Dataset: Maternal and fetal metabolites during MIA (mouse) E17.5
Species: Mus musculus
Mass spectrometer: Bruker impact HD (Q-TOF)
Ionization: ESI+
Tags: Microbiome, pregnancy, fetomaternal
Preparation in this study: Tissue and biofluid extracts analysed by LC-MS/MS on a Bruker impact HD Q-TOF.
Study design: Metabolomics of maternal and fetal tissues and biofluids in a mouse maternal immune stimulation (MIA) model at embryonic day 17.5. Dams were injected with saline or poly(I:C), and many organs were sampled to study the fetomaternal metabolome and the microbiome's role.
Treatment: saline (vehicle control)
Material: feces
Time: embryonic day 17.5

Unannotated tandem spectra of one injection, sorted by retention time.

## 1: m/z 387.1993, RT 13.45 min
mass_to_charge = [107.0871, 149.1323, 178.9988, 184.1225, 188.0135, 190.1546, 252.1856, 256.1607, 285.2675, 339.3587, 341.2036, 344.1571, 385.1950, 385.2542, 385.3113, 385.3501, 385.3863, 387.1991];
RelativeIntensity = [70, 60, 86, 63, 63, 73, 127, 73, 92, 70, 73, 89, 117, 724, 89, 83, 121, 1000];

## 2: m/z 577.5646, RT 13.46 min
mass_to_charge = [86.0967, 87.1018, 192.1420, 219.2051, 262.2487, 313.3224, 322.3149, 339.3300, 341.3509, 342.3597, 367.3690, 452.3514, 453.3665, 558.4944, 574.3696, 574.4950, 575.4159, 577.5615];
RelativeIntensity = [204, 98, 116, 85, 121, 90, 98, 279, 333, 186, 238, 269, 88, 93, 176, 114, 127, 1000];

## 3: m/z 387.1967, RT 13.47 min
mass_to_charge = [96.0859, 115.9633, 117.9607, 139.0748, 151.1512, 181.0089, 196.1115, 202.1640, 307.2580, 314.1975, 318.9975, 327.1961, 339.3457, 341.1901, 342.1943, 385.2582, 385.2916, 387.1994];
RelativeIntensity = [67, 58, 70, 58, 95, 67, 61, 67, 119, 89, 67, 86, 70, 147, 64, 459, 376, 1000];

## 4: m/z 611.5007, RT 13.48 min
mass_to_charge = [171.1227, 188.1087, 191.1712, 263.1634, 264.1673, 282.2455, 310.3013, 357.2742, 370.2330, 511.4263, 573.5036, 589.0563, 608.4387, 608.4925, 608.8994, 608.9595, 609.4859, 611.5002];
RelativeIntensity = [23, 26, 26, 148, 38, 31, 27, 25, 40, 34, 25, 29, 23, 26, 33, 23, 174, 1000];

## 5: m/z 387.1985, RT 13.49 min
mass_to_charge = [80.9436, 135.1173, 149.1281, 179.0657, 195.2003, 198.1800, 227.0660, 231.7506, 283.1477, 287.1489, 297.0810, 304.2273, 325.3093, 328.6915, 341.1823, 385.1841, 385.2549, 387.1985];
RelativeIntensity = [55, 86, 58, 72, 58, 81, 37, 92, 49, 61, 52, 61, 72, 52, 222, 72, 542, 1000];

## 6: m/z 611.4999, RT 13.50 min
mass_to_charge = [95.0841, 149.0939, 149.1343, 179.0275, 204.1040, 263.1599, 327.1721, 330.2591, 471.3854, 511.4160, 514.5151, 590.3926, 608.4293, 608.4755, 609.4023, 609.4434, 609.4902, 611.5004];
RelativeIntensity = [17, 18, 17, 16, 25, 80, 18, 18, 18, 55, 16, 20, 26, 26, 26, 38, 120, 1000];

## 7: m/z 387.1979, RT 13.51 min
mass_to_charge = [81.0689, 160.0734, 173.0209, 192.1903, 253.1811, 283.1375, 299.1535, 309.0724, 321.3126, 336.8748, 341.1888, 382.7096, 385.2157, 385.2554, 385.3882, 387.2018];
RelativeIntensity = [63, 68, 66, 58, 38, 77, 52, 49, 49, 52, 216, 44, 55, 373, 41, 1000];

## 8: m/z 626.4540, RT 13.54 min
mass_to_charge = [151.0729, 173.0818, 186.0893, 188.1021, 201.1141, 202.1167, 203.1221, 204.1386, 216.1377, 217.1439, 310.1443, 319.2242, 324.1559, 366.2005, 409.3071, 410.3199, 623.0353, 626.4631];
RelativeIntensity = [66, 169, 74, 42, 656, 147, 43, 39, 1000, 290, 40, 45, 40, 70, 110, 62, 46, 190];

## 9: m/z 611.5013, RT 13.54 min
mass_to_charge = [111.1011, 201.1151, 204.0315, 204.1137, 281.2417, 290.7018, 302.2029, 370.2378, 388.2511, 409.7699, 555.9067, 582.2446, 591.9385, 594.4450, 609.3782, 609.4839, 609.9234, 611.4987];
RelativeIntensity = [27, 29, 27, 41, 30, 32, 31, 64, 37, 29, 33, 34, 43, 28, 29, 275, 39, 1000];

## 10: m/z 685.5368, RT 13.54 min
mass_to_charge = [83.0893, 87.0445, 223.1220, 229.1453, 263.1606, 264.1688, 282.2797, 357.9174, 445.3616, 597.9550, 598.9426, 643.4344, 669.4846, 682.4304, 682.5927, 683.1738, 683.5241, 685.5336];
RelativeIntensity = [27, 36, 45, 29, 76, 24, 29, 26, 49, 43, 29, 27, 31, 36, 47, 36, 91, 1000];

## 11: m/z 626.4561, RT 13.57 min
mass_to_charge = [81.0709, 95.0833, 145.0881, 151.0735, 172.0770, 173.0815, 188.1064, 201.1127, 202.1203, 216.1379, 217.1426, 310.1421, 366.2067, 409.3115, 410.3061, 623.4141, 623.4716, 626.4575];
RelativeIntensity = [72, 53, 62, 78, 43, 51, 57, 698, 239, 1000, 439, 135, 96, 94, 74, 53, 43, 391];

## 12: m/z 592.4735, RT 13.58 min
mass_to_charge = [188.1030, 202.1209, 217.1457, 295.1103, 308.1290, 334.2450, 352.2517, 392.2262, 548.4130, 572.4773, 574.4194, 576.3944, 576.4409, 577.4447, 578.4510, 589.4346, 590.4717, 592.4734];
RelativeIntensity = [39, 116, 56, 50, 56, 46, 57, 38, 87, 46, 50, 73, 477, 131, 44, 79, 446, 1000];

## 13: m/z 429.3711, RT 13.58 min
mass_to_charge = [135.0801, 163.1138, 165.0892, 175.0840, 177.0750, 188.1250, 189.1687, 191.1101, 194.0888, 201.1617, 219.1343, 275.2248, 343.0797, 387.2025, 389.1346, 427.3027, 427.3654, 429.3673];
RelativeIntensity = [47, 128, 311, 70, 64, 60, 53, 98, 62, 51, 55, 51, 73, 81, 62, 868, 94, 1000];

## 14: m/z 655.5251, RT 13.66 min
mass_to_charge = [81.0309, 117.0920, 137.1048, 157.1242, 186.1230, 189.1299, 248.1697, 264.1817, 286.8615, 291.2209, 346.2579, 437.2809, 447.2939, 652.4982, 653.3478, 653.4204, 653.5140, 655.5274];
RelativeIntensity = [41, 95, 70, 99, 50, 40, 36, 35, 41, 36, 57, 39, 41, 120, 47, 40, 1000, 983];

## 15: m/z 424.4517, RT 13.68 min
mass_to_charge = [80.9472, 133.0833, 145.0866, 165.0880, 167.0554, 186.1871, 200.2003, 201.2118, 203.1261, 207.0049, 208.9709, 256.2587, 317.2081, 341.2552, 368.1255, 402.9725, 422.3359, 424.4531];
RelativeIntensity = [21, 27, 25, 25, 34, 24, 40, 26, 23, 23, 22, 43, 24, 23, 38, 25, 25, 1000];

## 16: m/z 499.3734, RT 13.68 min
mass_to_charge = [87.0492, 102.1282, 133.0233, 161.1325, 174.9895, 186.1200, 221.0666, 244.2600, 248.0881, 273.2946, 399.2359, 439.2412, 477.4018, 496.3345, 496.4112, 496.5084, 497.2771, 499.3701];
RelativeIntensity = [66, 46, 333, 37, 30, 39, 39, 101, 30, 39, 37, 44, 30, 37, 32, 32, 37, 1000];

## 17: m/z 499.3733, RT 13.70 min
mass_to_charge = [87.0444, 118.9806, 127.0660, 133.0237, 134.0300, 244.1932, 245.2643, 258.1838, 264.2661, 411.3162, 429.8402, 430.3805, 439.0126, 457.2758, 469.0161, 496.5455, 497.3404, 499.3729];
RelativeIntensity = [49, 32, 34, 329, 39, 40, 63, 36, 36, 60, 33, 34, 39, 39, 46, 32, 33, 1000];

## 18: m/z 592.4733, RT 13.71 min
mass_to_charge = [188.1010, 202.1237, 204.0146, 216.1364, 217.1441, 294.1079, 308.1245, 322.1425, 366.2644, 532.4189, 548.4132, 549.4093, 576.3550, 576.4404, 577.4447, 578.4545, 590.4703, 592.4707];
RelativeIntensity = [54, 101, 25, 24, 40, 25, 29, 28, 36, 23, 111, 35, 41, 680, 302, 48, 165, 1000];

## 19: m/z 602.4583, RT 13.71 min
mass_to_charge = [188.1066, 293.1417, 309.1347, 321.1331, 322.1385, 323.1461, 334.1429, 337.1623, 348.1526, 391.2112, 446.2639, 475.3063, 516.3459, 517.3575, 544.3799, 587.4387, 599.5573, 602.4556];
RelativeIntensity = [37, 94, 35, 164, 178, 130, 72, 43, 38, 35, 46, 48, 97, 50, 46, 39, 36, 1000];

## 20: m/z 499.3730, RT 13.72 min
mass_to_charge = [95.0887, 101.0642, 133.0228, 145.0817, 175.0786, 272.2917, 282.2851, 301.6811, 324.0756, 328.2310, 340.9563, 392.1826, 411.2858, 412.3056, 447.2124, 478.1848, 497.3896, 499.3722];
RelativeIntensity = [61, 50, 564, 43, 33, 35, 80, 34, 39, 33, 33, 39, 42, 33, 33, 33, 46, 1000];

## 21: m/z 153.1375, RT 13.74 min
mass_to_charge = [126.1111, 153.1367];
RelativeIntensity = [97, 1000];

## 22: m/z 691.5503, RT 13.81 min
mass_to_charge = [308.1253, 356.8629, 389.2478, 634.3785, 634.4499, 636.4368, 647.4177, 667.4591, 671.5176, 673.7673, 687.5475, 687.8034, 688.4727, 688.5562, 688.7165, 689.4420, 689.5641, 691.5496];
RelativeIntensity = [49, 51, 56, 53, 88, 52, 52, 75, 51, 52, 51, 72, 98, 196, 52, 205, 114, 1000];

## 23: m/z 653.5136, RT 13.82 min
mass_to_charge = [115.0749, 118.0079, 169.1226, 194.1322, 252.0994, 258.1581, 346.2462, 349.2736, 398.2779, 487.3242, 586.5101, 633.5540, 650.4554, 650.7838, 651.4898, 651.5801, 651.9521, 653.5125];
RelativeIntensity = [41, 32, 34, 34, 29, 27, 51, 30, 31, 27, 32, 27, 29, 29, 79, 41, 34, 1000];

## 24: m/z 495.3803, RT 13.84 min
mass_to_charge = [83.0853, 87.0452, 95.0882, 99.0787, 129.0956, 157.1172, 198.9977, 208.1033, 232.1327, 233.1115, 282.2776, 288.9639, 304.1931, 364.1341, 472.8472, 492.5690, 493.2150, 495.3824];
RelativeIntensity = [66, 97, 66, 83, 103, 66, 66, 66, 94, 100, 100, 80, 91, 63, 86, 91, 80, 1000];

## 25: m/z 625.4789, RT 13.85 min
mass_to_charge = [306.1475, 327.3003, 338.1685, 345.2441, 346.2469, 366.2084, 367.2097, 474.3033, 584.4279, 610.4313, 611.4215, 612.4310, 622.0289, 622.4673, 623.0286, 623.3776, 623.5114, 625.4793];
RelativeIntensity = [32, 29, 43, 84, 38, 35, 31, 31, 35, 70, 32, 32, 188, 36, 62, 32, 36, 1000];

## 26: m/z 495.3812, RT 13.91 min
mass_to_charge = [169.1875, 175.1098, 187.1591, 188.0369, 189.1103, 235.0954, 247.0901, 266.2896, 285.8181, 364.9827, 375.2589, 431.2857, 454.3417, 470.0423, 472.2661, 492.5398, 493.2207, 495.3821];
RelativeIntensity = [61, 82, 93, 82, 76, 82, 58, 70, 87, 61, 102, 58, 67, 64, 73, 64, 300, 1000];

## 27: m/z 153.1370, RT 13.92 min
mass_to_charge = [152.0573, 152.0869, 152.1180, 153.1050, 153.1139, 153.1368];
RelativeIntensity = [213, 122, 270, 54, 71, 1000];

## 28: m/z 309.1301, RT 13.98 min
mass_to_charge = [80.9483, 147.1146, 149.0816, 155.0159, 163.1458, 174.9939, 222.0163, 231.9366, 239.0622, 289.2569, 291.1316, 307.1456, 309.1321];
RelativeIntensity = [129, 129, 77, 129, 90, 94, 90, 103, 47, 159, 99, 155, 1000];

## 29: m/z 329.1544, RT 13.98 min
mass_to_charge = [90.9781, 158.9626, 162.8952, 186.1145, 221.8688, 231.8847, 262.8957, 263.8785, 266.8832, 268.9594, 273.0872, 280.9059, 281.9001, 285.9010, 286.9102, 286.9814, 327.2420, 329.1538];
RelativeIntensity = [68, 59, 52, 52, 61, 71, 52, 129, 64, 45, 42, 59, 78, 42, 54, 82, 73, 1000];

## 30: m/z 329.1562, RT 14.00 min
mass_to_charge = [77.0039, 90.9783, 135.1175, 153.0877, 192.8739, 206.8859, 235.8920, 239.8780, 240.8419, 263.8884, 269.1376, 283.1559, 283.1834, 303.9169, 307.0774, 327.2245, 327.3533, 329.1547];
RelativeIntensity = [92, 122, 76, 73, 76, 76, 115, 88, 80, 198, 76, 115, 111, 73, 168, 134, 73, 1000];

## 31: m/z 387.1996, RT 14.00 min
mass_to_charge = [80.9353, 87.0441, 141.0883, 143.0361, 217.1985, 242.2867, 271.0959, 283.1484, 322.3113, 340.0075, 341.1819, 350.9506, 383.9070, 385.2241, 385.2588, 387.1989];
RelativeIntensity = [40, 121, 132, 74, 74, 81, 88, 59, 51, 59, 140, 81, 55, 140, 452, 1000];

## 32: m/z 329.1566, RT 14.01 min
mass_to_charge = [91.9797, 158.9625, 173.1351, 180.9902, 212.8741, 218.1278, 230.8931, 258.9992, 261.8860, 262.8740, 281.9002, 282.9058, 283.1460, 288.1380, 327.2148, 327.2902, 329.1576];
RelativeIntensity = [81, 104, 84, 81, 98, 67, 47, 64, 88, 54, 81, 47, 67, 67, 57, 57, 1000];

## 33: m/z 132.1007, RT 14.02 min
mass_to_charge = [80.9955, 86.0976, 90.9734, 100.0146, 109.0203, 111.0195, 112.0195, 119.0300, 120.9663, 121.9667, 123.9682, 132.0999];
RelativeIntensity = [183, 155, 204, 211, 162, 211, 556, 225, 155, 859, 239, 1000];

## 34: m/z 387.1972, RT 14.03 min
mass_to_charge = [216.9267, 283.1271, 295.1612, 298.2019, 339.3546, 341.1951, 363.9420, 385.2596, 385.3451, 387.1995];
RelativeIntensity = [41, 47, 29, 36, 44, 27, 38, 349, 20, 1000];

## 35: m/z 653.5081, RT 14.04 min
mass_to_charge = [125.0943, 233.1710, 285.1126, 375.2114, 529.3196, 571.3795, 586.4075, 595.8405, 617.4788, 617.5493, 630.2744, 632.4946, 632.5483, 650.4053, 650.4869, 651.3680, 651.4854, 653.5117];
RelativeIntensity = [9, 9, 11, 11, 10, 9, 10, 10, 9, 14, 11, 15, 9, 22, 31, 10, 36, 1000];

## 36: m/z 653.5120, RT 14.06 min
mass_to_charge = [87.0447, 101.0686, 147.0159, 192.0652, 195.8059, 207.1298, 229.1420, 302.0116, 312.2041, 344.9113, 584.4999, 617.5547, 635.4867, 648.5776, 650.5089, 650.5623, 651.4889, 653.5090];
RelativeIntensity = [19, 21, 12, 13, 12, 11, 11, 11, 15, 12, 12, 14, 13, 18, 13, 20, 35, 1000];

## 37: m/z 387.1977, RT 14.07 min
mass_to_charge = [97.0990, 139.0738, 174.0119, 236.0566, 254.9506, 257.2349, 304.9722, 339.3470, 341.1917, 364.9857, 370.1669, 372.2347, 382.0131, 385.2556, 385.3141, 385.3446, 385.6750, 387.2007];
RelativeIntensity = [33, 36, 38, 33, 27, 30, 25, 69, 91, 19, 17, 20, 38, 314, 39, 38, 19, 1000];

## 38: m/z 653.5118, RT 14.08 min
mass_to_charge = [89.0614, 133.0837, 146.0944, 249.2540, 351.3400, 388.2505, 443.3307, 517.3472, 615.5229, 649.1342, 649.4506, 650.4283, 650.5078, 651.4973, 651.5652, 651.7662, 651.9377, 653.5126];
RelativeIntensity = [31, 24, 34, 26, 24, 25, 26, 32, 34, 34, 25, 24, 30, 75, 40, 48, 52, 1000];

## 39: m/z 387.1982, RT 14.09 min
mass_to_charge = [201.0581, 202.8824, 217.9167, 255.0275, 280.0545, 283.1723, 284.1538, 299.1444, 300.1271, 339.3429, 341.1596, 341.1997, 341.7140, 342.1927, 385.2053, 385.2593, 385.3681, 387.1978];
RelativeIntensity = [62, 50, 78, 57, 64, 69, 55, 64, 45, 43, 50, 47, 52, 36, 57, 581, 40, 1000];

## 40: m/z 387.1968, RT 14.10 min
mass_to_charge = [80.9460, 114.9498, 133.9722, 135.0020, 218.9216, 224.0958, 281.9033, 327.1768, 330.3988, 341.1989, 342.2007, 347.9937, 384.7916, 384.9847, 385.2572, 385.2896, 387.1944];
RelativeIntensity = [64, 77, 82, 103, 34, 61, 37, 58, 64, 199, 66, 45, 45, 48, 605, 218, 1000];

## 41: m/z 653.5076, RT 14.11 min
mass_to_charge = [186.1224, 206.0092, 222.8723, 285.2485, 295.2257, 405.2109, 431.3677, 527.3444, 571.3421, 615.5246, 617.5400, 618.5810, 634.6580, 650.4549, 650.5116, 651.4549, 651.5045, 653.5089];
RelativeIntensity = [41, 41, 57, 42, 44, 48, 47, 71, 47, 67, 78, 51, 44, 63, 73, 82, 81, 1000];

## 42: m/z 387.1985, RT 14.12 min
mass_to_charge = [116.9717, 119.0812, 171.0807, 216.9189, 220.8552, 247.1251, 258.1220, 259.1238, 262.0056, 263.2661, 283.1454, 337.0593, 339.2125, 339.3429, 341.1910, 385.2522, 385.2936, 387.2003];
RelativeIntensity = [75, 96, 82, 68, 139, 64, 96, 86, 64, 111, 86, 68, 89, 93, 168, 796, 136, 1000];

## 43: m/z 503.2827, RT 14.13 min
mass_to_charge = [104.9912, 156.0775, 161.0945, 235.1108, 290.1244, 304.6773, 321.2051, 352.1512, 373.2143, 400.2512, 411.2747, 457.2761, 458.2742, 477.0224, 500.4814, 501.3452, 501.4843, 503.2784];
RelativeIntensity = [55, 48, 46, 64, 64, 94, 48, 48, 44, 55, 48, 53, 60, 51, 138, 205, 74, 1000];

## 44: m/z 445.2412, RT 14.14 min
mass_to_charge = [150.0909, 151.1500, 152.1190, 178.0850, 216.9257, 226.9553, 248.1496, 281.1812, 350.2213, 355.1195, 393.2191, 399.2316, 418.4311, 441.9978, 442.3808, 443.2131, 443.3331, 445.2401];
RelativeIntensity = [58, 63, 37, 80, 79, 47, 33, 47, 38, 38, 45, 89, 75, 38, 40, 44, 177, 1000];

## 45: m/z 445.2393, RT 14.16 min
mass_to_charge = [133.0895, 149.0225, 167.0521, 178.0768, 188.1197, 197.1196, 203.1468, 208.8958, 224.1601, 235.1495, 285.1072, 301.2151, 357.2577, 399.2336, 443.1812, 443.2896, 443.3381, 445.2369];
RelativeIntensity = [52, 31, 39, 44, 36, 38, 49, 53, 57, 35, 44, 44, 36, 76, 35, 47, 143, 1000];

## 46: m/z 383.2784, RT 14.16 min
mass_to_charge = [87.0449, 127.1482, 168.1357, 171.9902, 190.8732, 257.1620, 281.1815, 322.2456, 337.2562, 338.3388, 345.3574, 371.1905, 381.1734, 381.2271, 383.2767];
RelativeIntensity = [158, 70, 54, 56, 32, 72, 56, 40, 54, 43, 38, 51, 113, 83, 1000];

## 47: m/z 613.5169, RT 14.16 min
mass_to_charge = [146.0599, 166.9150, 187.1450, 228.1151, 264.1649, 387.9519, 588.9009, 590.4543, 592.9014, 595.4550, 602.4829, 610.6102, 610.9883, 611.3873, 611.5028, 611.5739, 611.8868, 613.5173];
RelativeIntensity = [44, 42, 42, 41, 49, 42, 66, 48, 45, 56, 54, 42, 64, 347, 288, 73, 467, 1000];

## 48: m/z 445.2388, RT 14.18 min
mass_to_charge = [87.0440, 135.1164, 174.0363, 187.1520, 216.9167, 234.1339, 289.2858, 291.1828, 308.2250, 328.7786, 341.1955, 397.2379, 398.8315, 399.2316, 442.3769, 443.2995, 443.3324, 445.2363];
RelativeIntensity = [59, 84, 41, 38, 81, 52, 68, 34, 54, 68, 43, 34, 38, 47, 74, 83, 101, 1000];

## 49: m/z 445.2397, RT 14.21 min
mass_to_charge = [99.0788, 139.0752, 158.9633, 165.0857, 191.0340, 273.1375, 273.1606, 311.9689, 341.1977, 364.9634, 399.2379, 404.9853, 429.0721, 441.8322, 442.3623, 443.2509, 443.3235, 445.2399];
RelativeIntensity = [41, 53, 57, 53, 45, 39, 53, 39, 41, 47, 45, 41, 39, 43, 61, 55, 212, 1000];

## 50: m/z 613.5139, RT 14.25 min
mass_to_charge = [87.0461, 105.0420, 202.1260, 204.0988, 256.9720, 263.1632, 282.2859, 434.2675, 450.0881, 504.1123, 525.2980, 559.5065, 610.5577, 611.3890, 611.4777, 611.5226, 611.8849, 613.5165];
RelativeIntensity = [98, 43, 48, 70, 45, 185, 63, 40, 41, 48, 44, 98, 47, 402, 111, 97, 177, 1000];

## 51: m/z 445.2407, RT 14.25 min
mass_to_charge = [83.0845, 138.0674, 149.1251, 178.0638, 216.9183, 226.1064, 278.1829, 290.2944, 327.1104, 390.7103, 392.7104, 399.2303, 412.2133, 420.0009, 442.3703, 443.2221, 443.3073, 445.2403];
RelativeIntensity = [31, 46, 39, 32, 37, 34, 35, 35, 35, 41, 39, 56, 30, 30, 31, 69, 148, 1000];

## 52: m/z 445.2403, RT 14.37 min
mass_to_charge = [90.9708, 135.1179, 149.0215, 167.0716, 176.0701, 242.8504, 251.1290, 268.9931, 287.0746, 341.1855, 378.2760, 399.2317, 428.4171, 442.3660, 443.2705, 443.3300, 443.3710, 445.2415];
RelativeIntensity = [64, 43, 47, 47, 70, 31, 50, 45, 56, 41, 35, 95, 39, 101, 43, 188, 50, 1000];

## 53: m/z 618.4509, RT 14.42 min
mass_to_charge = [135.0804, 175.1138, 176.0698, 191.1064, 202.1269, 400.3648, 559.5279, 573.3570, 574.4225, 575.4346, 590.4667, 604.4716, 605.4738, 615.5420, 615.5798, 615.9361, 616.5787, 618.4534];
RelativeIntensity = [54, 44, 138, 41, 33, 52, 45, 60, 50, 82, 158, 179, 38, 37, 82, 36, 70, 1000];

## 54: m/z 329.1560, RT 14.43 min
mass_to_charge = [90.9760, 158.9697, 163.0035, 190.8994, 205.1908, 232.9549, 248.8571, 253.9004, 257.1835, 260.9441, 263.8897, 269.8911, 283.1505, 295.2219, 307.0036, 327.1700, 327.2040, 329.1558];
RelativeIntensity = [125, 82, 52, 64, 61, 58, 76, 58, 73, 49, 55, 79, 76, 67, 73, 73, 55, 1000];

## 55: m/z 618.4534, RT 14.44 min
mass_to_charge = [133.0635, 135.0788, 151.0734, 161.0953, 174.0922, 176.0692, 293.6989, 400.3666, 575.4450, 590.4620, 591.4643, 604.4724, 605.4765, 615.4932, 615.5814, 616.4661, 616.6004, 618.4527];
RelativeIntensity = [78, 91, 91, 54, 52, 122, 55, 53, 115, 324, 138, 263, 102, 59, 159, 81, 83, 1000];

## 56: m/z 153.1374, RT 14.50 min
mass_to_charge = [113.1077, 124.0873, 153.1377];
RelativeIntensity = [46, 65, 1000];

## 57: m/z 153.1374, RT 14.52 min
mass_to_charge = [83.0605, 112.1118, 116.9742, 135.0288, 153.1382];
RelativeIntensity = [53, 70, 38, 49, 1000];

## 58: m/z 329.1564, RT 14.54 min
mass_to_charge = [90.9754, 136.0904, 137.0719, 158.9656, 199.1489, 202.9050, 212.8759, 213.0489, 217.8857, 222.8615, 242.8379, 252.1261, 258.8808, 282.8998, 283.1607, 284.1611, 296.2296, 329.1524];
RelativeIntensity = [201, 151, 96, 88, 88, 130, 113, 105, 92, 92, 113, 260, 92, 197, 138, 125, 155, 1000];

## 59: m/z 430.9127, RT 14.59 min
mass_to_charge = [90.9750, 101.0734, 158.9627, 163.1111, 165.0886, 176.9768, 191.1176, 191.1658, 226.9473, 294.9361, 362.9206, 371.1009, 409.9482, 428.2992, 428.3613, 429.2280, 429.2838, 429.3680];
RelativeIntensity = [394, 104, 417, 83, 166, 77, 77, 101, 1000, 98, 112, 101, 98, 228, 104, 92, 405, 145];

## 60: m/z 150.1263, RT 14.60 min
mass_to_charge = [80.9497, 82.9448, 91.0532, 98.0599, 110.0583, 110.0852, 111.0661, 133.0800, 135.1075, 136.1037, 150.1271];
RelativeIntensity = [36, 44, 23, 20, 29, 26, 32, 36, 30, 26, 1000];

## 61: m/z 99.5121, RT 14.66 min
mass_to_charge = [80.9301, 88.0061, 89.0006, 96.8917, 97.0087, 97.0300, 97.9559, 98.0087];
RelativeIntensity = [40, 382, 21, 61, 1000, 44, 44, 249];

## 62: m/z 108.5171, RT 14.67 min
mass_to_charge = [82.9970, 87.0042, 88.0073, 93.0017, 96.0070, 97.0097, 98.0133, 100.0116, 106.0165, 106.8610];
RelativeIntensity = [115, 147, 222, 111, 97, 513, 1000, 82, 319, 82];

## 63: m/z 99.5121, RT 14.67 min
mass_to_charge = [78.9965, 79.9974, 88.0052, 89.0011, 90.0034, 91.0408, 92.9517, 97.0091, 98.0057];
RelativeIntensity = [28, 36, 365, 46, 25, 24, 22, 1000, 209];

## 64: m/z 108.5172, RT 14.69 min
mass_to_charge = [79.9986, 84.0014, 85.9457, 86.0058, 87.0034, 88.0059, 89.0075, 95.0139, 95.0311, 96.0098, 97.0084, 97.9472, 98.0123, 98.1199, 99.9484, 100.0115, 101.0100, 106.0151];
RelativeIntensity = [79, 85, 74, 164, 817, 85, 90, 153, 103, 365, 479, 69, 1000, 111, 101, 87, 69, 175];

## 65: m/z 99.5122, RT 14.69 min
mass_to_charge = [82.9973, 84.0025, 86.0087, 87.0032, 88.0050, 89.0009, 90.9489, 96.0092, 97.0090, 98.0075];
RelativeIntensity = [30, 39, 23, 75, 366, 27, 23, 182, 1000, 222];

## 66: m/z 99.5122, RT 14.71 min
mass_to_charge = [74.9377, 79.0014, 87.0045, 88.0045, 89.0069, 90.9447, 91.0042, 92.0481, 92.9476, 95.8798, 96.0099, 97.0093, 97.0254, 97.0493, 97.9539, 98.0074];
RelativeIntensity = [72, 47, 285, 469, 57, 97, 47, 50, 91, 65, 310, 1000, 140, 65, 48, 460];

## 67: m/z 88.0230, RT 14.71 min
mass_to_charge = [85.0084, 86.0070];
RelativeIntensity = [1000, 477];

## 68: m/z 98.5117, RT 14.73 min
mass_to_charge = [74.9375, 78.0017, 79.0158, 87.0041, 88.0225, 95.0057, 96.0094, 96.9888, 97.0095];
RelativeIntensity = [74, 66, 72, 1000, 174, 61, 766, 52, 419];

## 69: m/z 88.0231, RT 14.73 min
mass_to_charge = [86.0052, 86.5093];
RelativeIntensity = [1000, 718];

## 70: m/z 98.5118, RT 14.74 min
mass_to_charge = [78.0009, 86.0073, 87.0039, 88.0052, 89.9557, 90.9453, 94.9441, 96.0086, 97.0094];
RelativeIntensity = [70, 96, 994, 143, 73, 67, 58, 1000, 717];

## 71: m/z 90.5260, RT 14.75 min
mass_to_charge = [74.9379, 77.9991, 79.0192, 87.0041, 87.0698, 88.0231];
RelativeIntensity = [43, 60, 181, 1000, 63, 687];

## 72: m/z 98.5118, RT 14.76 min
mass_to_charge = [86.0071, 87.0043, 88.0042, 88.0203, 96.0091, 97.0066];
RelativeIntensity = [102, 603, 119, 40, 1000, 281];

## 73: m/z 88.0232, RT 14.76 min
mass_to_charge = [85.5181, 86.0050];
RelativeIntensity = [660, 1000];

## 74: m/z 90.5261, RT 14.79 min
mass_to_charge = [78.0004, 86.0186, 87.0040, 88.0195];
RelativeIntensity = [60, 60, 1000, 125];
